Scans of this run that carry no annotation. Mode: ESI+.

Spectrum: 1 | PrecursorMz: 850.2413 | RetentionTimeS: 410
90.977 (14%),
184.076 (13%),
223.080 (14%),
226.050 (13%),
241.073 (11%),
267.997 (16%),
270.971 (13%),
281.051 (17%),
297.080 (22%),
299.061 (29%),
299.125 (11%),
326.960 (10%),
342.998 (12%),
349.199 (12%),
355.074 (100%),
356.067 (39%),
357.076 (16%),
359.030 (24%),
371.098 (100%),
372.104 (34%),
373.109 (19%),
428.828 (12%),
429.081 (35%),
430.092 (24%),
433.909 (11%),
445.129 (32%),
446.123 (31%),
452.194 (12%),
493.005 (11%),
503.096 (18%),
520.144 (11%),
566.908 (12%),
577.133 (14%),
817.226 (13%),
846.483 (11%),
846.978 (11%)
//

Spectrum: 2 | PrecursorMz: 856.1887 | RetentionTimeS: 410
140.901 (23%),
162.905 (32%),
168.053 (30%),
184.067 (33%),
207.036 (23%),
223.070 (23%),
256.237 (34%),
269.004 (41%),
284.053 (28%),
285.032 (25%),
300.063 (20%),
301.041 (20%),
302.051 (25%),
341.018 (22%),
353.265 (51%),
355.067 (100%),
356.069 (70%),
357.056 (77%),
357.087 (22%),
358.060 (25%),
359.067 (24%),
361.030 (23%),
361.854 (33%),
371.095 (42%),
372.110 (33%),
373.128 (21%),
374.099 (56%),
429.088 (37%),
431.100 (60%),
445.114 (32%),
448.099 (20%),
463.188 (19%),
501.730 (22%),
671.188 (21%),
779.827 (21%),
854.543 (23%)
//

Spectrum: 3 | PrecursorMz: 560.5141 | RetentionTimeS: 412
80.944 (57%),
158.963 (46%),
166.881 (39%),
266.841 (50%),
281.297 (45%),
282.279 (100%),
297.157 (52%),
299.314 (75%),
301.141 (43%),
305.903 (54%),
318.950 (54%),
323.146 (38%),
333.831 (39%),
359.151 (50%),
381.249 (88%),
391.950 (73%),
422.810 (61%),
471.419 (43%),
473.247 (45%),
475.216 (82%),
477.451 (63%),
495.032 (41%),
517.352 (70%),
525.429 (34%),
558.531 (54%)
//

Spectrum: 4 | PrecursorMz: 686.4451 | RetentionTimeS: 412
190.905 (5%),
226.124 (6%),
233.916 (6%),
283.090 (8%),
286.980 (7%),
350.993 (6%),
398.983 (5%),
516.727 (6%),
518.746 (5%),
519.263 (4%),
621.991 (5%),
627.528 (4%),
632.552 (5%),
649.700 (8%),
684.426 (4%),
686.436 (100%)
//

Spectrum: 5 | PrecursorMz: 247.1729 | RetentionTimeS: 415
80.946 (20%),
107.968 (7%),
124.009 (13%),
124.087 (100%),
125.093 (22%),
136.974 (11%),
165.115 (14%),
189.118 (12%),
189.168 (7%),
206.146 (8%),
208.007 (8%),
214.105 (6%),
235.897 (4%),
247.170 (18%)
//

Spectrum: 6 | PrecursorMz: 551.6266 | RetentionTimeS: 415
143.109 (7%),
176.059 (6%),
279.123 (9%),
282.278 (7%),
296.285 (6%),
296.332 (8%),
310.305 (6%),
315.091 (10%),
335.096 (5%),
355.295 (7%),
360.260 (5%),
366.240 (8%),
376.984 (5%),
380.996 (7%),
382.338 (9%),
382.878 (8%),
387.311 (9%),
418.723 (9%),
421.219 (8%),
481.946 (10%),
481.987 (8%),
486.770 (6%),
489.804 (8%),
494.494 (5%),
512.968 (9%),
529.863 (5%),
533.250 (6%),
546.227 (5%),
549.269 (16%),
549.445 (5%),
551.633 (100%)
//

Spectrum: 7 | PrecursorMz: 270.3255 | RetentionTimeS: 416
101.076 (76%),
155.823 (73%),
181.083 (51%),
191.996 (100%),
233.027 (39%),
254.248 (61%)
//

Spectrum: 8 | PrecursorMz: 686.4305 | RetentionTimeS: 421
129.947 (8%),
162.995 (9%),
180.870 (10%),
200.871 (11%),
215.198 (10%),
235.131 (6%),
258.820 (7%),
283.261 (8%),
317.201 (7%),
330.844 (6%),
354.259 (8%),
377.176 (8%),
421.274 (8%),
433.305 (5%),
463.366 (5%),
495.247 (9%),
514.736 (6%),
518.984 (10%),
523.895 (8%),
594.560 (10%),
605.000 (11%),
621.126 (8%),
624.932 (7%),
625.041 (6%),
643.043 (7%),
646.460 (7%),
659.269 (6%),
683.453 (9%),
684.405 (9%),
686.435 (100%)
//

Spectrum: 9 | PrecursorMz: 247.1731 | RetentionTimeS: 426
80.948 (14%),
107.062 (3%),
124.086 (100%),
125.083 (4%),
148.095 (9%),
189.115 (12%),
206.139 (9%),
221.110 (2%),
230.138 (3%),
237.914 (2%),
242.033 (2%),
245.102 (2%)
//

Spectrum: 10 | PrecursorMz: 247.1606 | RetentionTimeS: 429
80.948 (13%),
124.087 (100%),
125.087 (10%),
148.090 (5%),
160.998 (6%),
165.116 (6%),
181.975 (10%),
189.113 (3%),
202.104 (7%),
202.210 (7%)
//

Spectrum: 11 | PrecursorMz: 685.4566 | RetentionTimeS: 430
139.051 (86%),
243.981 (90%),
250.965 (71%),
261.111 (55%),
300.061 (86%),
312.827 (62%),
354.201 (45%),
356.835 (74%),
358.829 (81%),
386.985 (74%),
427.848 (100%),
430.073 (52%),
436.959 (67%),
439.720 (67%),
441.206 (48%),
447.843 (55%),
462.753 (79%),
464.895 (52%),
478.016 (90%),
491.019 (60%),
516.135 (67%),
516.918 (45%),
516.993 (83%),
549.410 (71%),
563.079 (45%),
569.371 (40%),
570.709 (64%),
598.479 (71%),
643.207 (55%),
646.962 (74%),
653.162 (81%),
653.848 (60%),
657.219 (90%),
665.472 (52%),
681.588 (60%),
683.456 (71%)
//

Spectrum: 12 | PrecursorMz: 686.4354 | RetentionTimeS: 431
82.946 (5%),
191.013 (7%),
208.915 (6%),
216.920 (10%),
221.094 (6%),
276.884 (5%),
295.105 (7%),
305.878 (7%),
318.989 (6%),
326.859 (5%),
346.940 (6%),
350.935 (7%),
351.815 (6%),
353.277 (5%),
355.068 (7%),
356.951 (6%),
369.354 (7%),
373.997 (7%),
378.978 (5%),
383.255 (8%),
490.225 (5%),
519.244 (5%),
537.504 (8%),
539.790 (4%),
542.489 (4%),
551.219 (6%),
570.393 (12%),
616.836 (6%),
639.189 (5%),
640.689 (5%),
642.994 (5%),
667.532 (5%),
675.949 (5%),
683.485 (4%),
684.190 (7%),
686.439 (100%)
//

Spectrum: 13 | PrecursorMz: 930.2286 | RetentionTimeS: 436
80.948 (7%),
167.054 (16%),
167.804 (14%),
216.925 (7%),
239.237 (12%),
254.000 (7%),
270.974 (7%),
271.103 (7%),
273.096 (9%),
282.050 (7%),
299.066 (13%),
300.064 (7%),
301.065 (8%),
353.806 (9%),
355.065 (35%),
356.082 (12%),
357.069 (19%),
371.098 (28%),
373.098 (10%),
374.105 (11%),
391.765 (7%),
416.045 (9%),
428.869 (9%),
428.999 (9%),
429.088 (15%),
429.843 (8%),
435.981 (7%),
439.078 (7%),
458.052 (10%),
465.957 (11%),
594.951 (14%),
597.077 (9%),
838.056 (7%),
876.694 (8%),
888.008 (7%),
930.232 (100%)
//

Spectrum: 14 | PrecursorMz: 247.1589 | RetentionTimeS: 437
80.947 (4%),
124.086 (100%),
125.088 (13%),
165.112 (4%),
166.122 (4%)
//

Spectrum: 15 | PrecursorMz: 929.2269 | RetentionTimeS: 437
223.066 (12%),
225.040 (9%),
237.123 (9%),
285.013 (9%),
296.250 (9%),
299.060 (15%),
301.052 (12%),
351.826 (9%),
354.793 (11%),
354.920 (12%),
355.073 (46%),
356.071 (38%),
357.065 (21%),
359.029 (9%),
360.026 (10%),
371.100 (40%),
372.098 (19%),
373.106 (23%),
430.084 (17%),
430.711 (9%),
431.093 (15%),
445.118 (13%),
446.116 (40%),
447.372 (9%),
448.112 (9%),
522.135 (9%),
523.795 (9%),
571.278 (8%),
582.799 (8%),
596.712 (9%),
596.935 (8%),
617.775 (9%),
670.172 (10%),
892.220 (10%),
926.738 (8%),
929.226 (100%)
//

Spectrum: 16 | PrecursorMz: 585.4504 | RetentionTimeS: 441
80.934 (8%),
80.948 (30%),
82.943 (7%),
140.903 (6%),
184.890 (11%),
200.854 (10%),
200.948 (7%),
219.162 (8%),
246.975 (10%),
249.870 (8%),
282.803 (7%),
284.812 (7%),
326.774 (10%),
339.797 (7%),
347.249 (11%),
351.936 (7%),
358.760 (11%),
379.917 (10%),
384.849 (5%),
397.028 (6%),
401.729 (7%),
416.862 (8%),
446.824 (6%),
476.890 (7%),
529.395 (10%),
563.547 (8%),
583.277 (11%),
583.437 (10%),
585.458 (100%)
//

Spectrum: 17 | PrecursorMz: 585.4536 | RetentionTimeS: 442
80.948 (28%),
123.936 (9%),
135.002 (10%),
136.014 (11%),
158.962 (7%),
184.881 (8%),
190.815 (13%),
200.953 (8%),
218.913 (11%),
226.949 (8%),
248.861 (17%),
250.866 (7%),
252.874 (7%),
257.073 (11%),
258.882 (7%),
282.295 (8%),
283.806 (11%),
304.198 (7%),
306.891 (9%),
314.017 (7%),
322.793 (8%),
342.777 (13%),
372.916 (8%),
416.770 (6%),
416.848 (13%),
421.935 (7%),
439.744 (7%),
461.801 (10%),
486.363 (14%),
504.679 (7%),
518.822 (7%),
531.396 (6%),
537.524 (8%),
582.362 (11%),
583.333 (8%),
585.448 (100%)
//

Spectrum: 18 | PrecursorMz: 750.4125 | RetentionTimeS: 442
196.859 (9%),
216.931 (11%),
239.259 (12%),
268.273 (9%),
277.003 (11%),
287.844 (9%),
310.959 (11%),
329.981 (11%),
331.153 (8%),
352.930 (10%),
354.897 (11%),
412.839 (11%),
414.771 (8%),
415.032 (13%),
421.913 (12%),
446.794 (8%),
465.729 (12%),
472.154 (10%),
489.189 (8%),
491.681 (13%),
520.185 (9%),
544.752 (10%),
615.140 (9%),
631.409 (10%),
646.009 (12%),
653.320 (17%),
666.350 (17%),
693.342 (15%),
698.347 (9%),
709.376 (100%),
710.383 (55%),
711.393 (49%),
712.388 (35%),
747.108 (8%),
747.380 (9%),
748.390 (8%)
//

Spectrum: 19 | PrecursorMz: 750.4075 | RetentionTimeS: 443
80.946 (16%),
185.198 (14%),
197.081 (11%),
212.977 (14%),
241.042 (12%),
248.866 (15%),
253.064 (10%),
270.983 (9%),
272.976 (10%),
312.082 (16%),
329.803 (9%),
340.037 (11%),
369.186 (9%),
370.849 (10%),
387.202 (10%),
407.787 (9%),
410.851 (9%),
416.771 (12%),
416.828 (10%),
417.082 (14%),
418.885 (10%),
420.874 (10%),
445.010 (11%),
471.145 (18%),
504.668 (10%),
521.212 (11%),
613.974 (10%),
693.353 (39%),
695.345 (21%),
696.363 (11%),
709.379 (100%),
710.385 (56%),
711.291 (9%),
711.382 (89%),
712.388 (31%),
747.022 (10%)
//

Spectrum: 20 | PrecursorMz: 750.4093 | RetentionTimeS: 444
133.979 (5%),
190.928 (5%),
216.925 (34%),
218.919 (6%),
231.876 (4%),
251.083 (7%),
269.824 (4%),
280.893 (6%),
292.975 (4%),
295.097 (5%),
299.031 (5%),
348.940 (5%),
362.893 (6%),
379.198 (6%),
382.943 (5%),
412.855 (6%),
449.076 (5%),
474.162 (5%),
485.811 (4%),
489.177 (6%),
490.158 (6%),
496.964 (5%),
520.256 (7%),
549.822 (5%),
580.787 (5%),
626.949 (5%),
693.358 (14%),
694.335 (5%),
695.354 (14%),
696.359 (8%),
701.085 (5%),
709.380 (100%),
710.379 (31%),
711.198 (5%),
711.381 (30%),
712.373 (16%)
//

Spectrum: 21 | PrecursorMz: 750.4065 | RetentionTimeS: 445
158.956 (6%),
191.144 (6%),
200.948 (7%),
201.094 (7%),
216.915 (7%),
217.042 (7%),
219.923 (5%),
312.836 (6%),
320.863 (7%),
331.146 (9%),
342.780 (7%),
359.225 (6%),
387.206 (14%),
412.845 (6%),
433.124 (8%),
448.793 (6%),
473.149 (7%),
487.180 (8%),
514.866 (8%),
547.704 (6%),
556.778 (5%),
567.117 (7%),
580.827 (5%),
581.020 (8%),
617.673 (6%),
618.756 (9%),
677.325 (6%),
693.359 (14%),
695.335 (10%),
696.375 (6%),
709.203 (8%),
709.377 (100%),
710.378 (24%),
711.379 (36%),
713.319 (5%),
748.580 (7%)
//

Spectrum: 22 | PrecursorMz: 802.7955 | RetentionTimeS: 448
90.974 (7%),
128.956 (8%),
184.073 (100%),
200.951 (11%),
226.951 (44%),
232.911 (8%),
320.861 (10%),
325.220 (8%),
327.943 (9%),
334.963 (12%),
365.160 (8%),
400.804 (10%),
415.771 (6%),
420.897 (11%),
430.915 (6%),
467.086 (7%),
498.903 (15%),
524.823 (7%),
554.823 (6%),
587.534 (21%),
591.159 (10%),
597.829 (9%),
598.859 (7%),
601.532 (8%),
618.874 (8%),
633.074 (12%),
634.906 (9%),
764.472 (10%),
791.797 (12%),
799.661 (20%),
800.539 (7%)
//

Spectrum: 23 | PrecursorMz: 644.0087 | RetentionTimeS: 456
218.917 (7%),
247.863 (5%),
264.865 (6%),
280.839 (7%),
280.867 (10%),
302.824 (7%),
314.775 (8%),
365.826 (10%),
437.753 (8%),
484.228 (9%),
533.161 (17%),
537.519 (5%),
552.243 (8%),
560.582 (6%),
568.695 (9%),
601.196 (11%),
620.632 (7%),
644.008 (100%)
//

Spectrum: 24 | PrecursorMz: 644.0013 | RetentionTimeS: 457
146.094 (15%),
227.985 (13%),
259.787 (8%),
283.793 (8%),
285.754 (13%),
297.740 (8%),
314.719 (7%),
320.867 (8%),
381.799 (6%),
384.766 (7%),
444.753 (9%),
496.698 (13%),
523.750 (7%),
565.672 (9%),
571.712 (8%),
574.675 (10%),
579.719 (11%),
585.648 (12%),
605.734 (5%),
644.005 (100%)
//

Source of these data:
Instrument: maXis
Run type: blank
Study: DrugMetabolism
MassIVE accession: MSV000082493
